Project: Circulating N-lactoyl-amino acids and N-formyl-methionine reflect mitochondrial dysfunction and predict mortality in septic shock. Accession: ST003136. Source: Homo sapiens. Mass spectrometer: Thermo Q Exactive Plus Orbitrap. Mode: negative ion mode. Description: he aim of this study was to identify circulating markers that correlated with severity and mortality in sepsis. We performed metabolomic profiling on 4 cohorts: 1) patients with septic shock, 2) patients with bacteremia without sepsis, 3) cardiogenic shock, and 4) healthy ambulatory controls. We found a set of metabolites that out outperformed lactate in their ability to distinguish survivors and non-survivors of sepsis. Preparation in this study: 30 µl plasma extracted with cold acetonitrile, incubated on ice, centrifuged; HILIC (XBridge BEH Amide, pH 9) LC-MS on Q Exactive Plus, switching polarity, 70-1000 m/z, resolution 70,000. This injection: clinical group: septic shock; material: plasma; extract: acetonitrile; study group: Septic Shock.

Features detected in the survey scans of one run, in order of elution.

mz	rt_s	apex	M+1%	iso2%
328.151	249	3.5e5	-	-
227.129	249	2.4e5	-	-
146.983	249	2.2e5	-	-
217.012	249	2.1e5	-	-
146.061	249	2.0e5	-	-
276.085	249	1.4e5	-	-
176.002	249	1.3e5	-	-
154.012	249	1.2e5	-	-
210.932	249	9.4e4	-	-
207.087	250	9.4e5	-	-
627.375	250	8.5e5	36	-
196.082	250	7.7e5	-	-
218.064	250	6.3e5	-	-
118.031	250	4.4e5	-	-
160.040	250	3.1e5	-	-
267.109	250	1.7e5	-	-
185.043	251	9.9e5	-	-
229.069	251	6.0e5	-	-
397.150	251	2.7e5	-	-
152.047	251	2.3e5	-	-
89.485	251	2.2e5	-	-
102.471	251	1.8e5	-	-
280.070	253	9.2e5	-	-
154.062	253	3.2e5	-	-
282.067	253	3.0e5	-	-
331.033	253	1.5e5	-	-
157.087	253	1.2e5	-	-
98.967	253	9.9e4	-	-
249.061	254	7.4e5	-	-
221.006	254	4.3e5	-	-
383.192	254	3.4e5	-	-
208.935	254	2.0e5	-	-
313.057	254	9.7e4	-	-
287.058	255	1.1e6	-	-
116.072	255	1.1e6	-	-
99.009	255	6.5e5	-	-
167.013	255	5.4e5	-	-
159.077	255	4.7e5	-	-
174.017	255	4.5e5	-	-
301.074	255	4.3e5	-	-
290.068	255	4.1e5	-	-
131.084	255	3.6e5	-	-
286.062	255	3.1e5	-	-
158.082	255	3.0e5	-	-
223.098	255	2.9e5	-	-
173.057	255	2.8e5	-	-
336.657	255	2.3e5	-	-
261.088	255	1.4e5	-	-
273.074	255	1.0e5	-	-
102.064	255	8.2e4	-	-
130.082	256	8.8e5	-	-
212.091	256	4.5e5	-	-
339.166	256	4.3e5	-	-
186.077	256	4.2e5	-	-
324.097	256	3.6e5	-	-
288.120	256	2.3e5	-	-
280.053	256	2.1e5	-	-
551.250	256	1.3e5	-	-
296.074	256	1.3e5	-	-
103.076	256	1.1e5	-	-
245.084	256	9.7e4	-	-
256.117	256	8.2e4	-	-
148.991	256	6.7e4	-	-
186.052	257	7.4e5	-	-
182.049	257	6.9e5	-	-
295.140	257	4.2e5	-	-
233.078	257	3.7e5	-	-
143.046	257	3.1e5	-	-
172.958	257	1.3e5	-	-
302.055	257	1.1e5	-	-
122.025	257	7.5e4	-	-
119.045	258	9.9e5	-	-
301.021	258	6.8e5	12	27
116.035	258	5.8e5	-	-
210.088	258	5.7e5	-	-
91.051	258	4.6e5	-	-
103.015	258	4.6e5	-	-
304.122	258	2.8e5	-	-
119.017	258	2.2e5	-	-
82.954	258	1.4e5	-	-
88.997	258	1.0e5	-	-
426.119	258	1.0e5	-	-
100.004	258	9.8e4	-	-
166.984	258	8.2e4	-	-
163.025	258	5.3e4	-	-
574.092	260	6.8e5	26	-
265.044	260	6.3e5	18	-
253.108	260	5.3e5	16	-
306.058	260	4.9e5	-	-
356.099	260	4.8e5	-	-
271.155	260	4.1e5	-	-
509.114	260	3.7e5	-	-
244.060	260	3.1e5	-	-
325.065	260	2.5e5	-	-
435.089	260	2.3e5	-	-
580.112	260	1.7e5	-	-
279.039	260	1.6e5	-	-
183.041	260	1.5e5	-	-
110.025	260	1.2e5	-	-
143.108	260	9.1e4	-	-
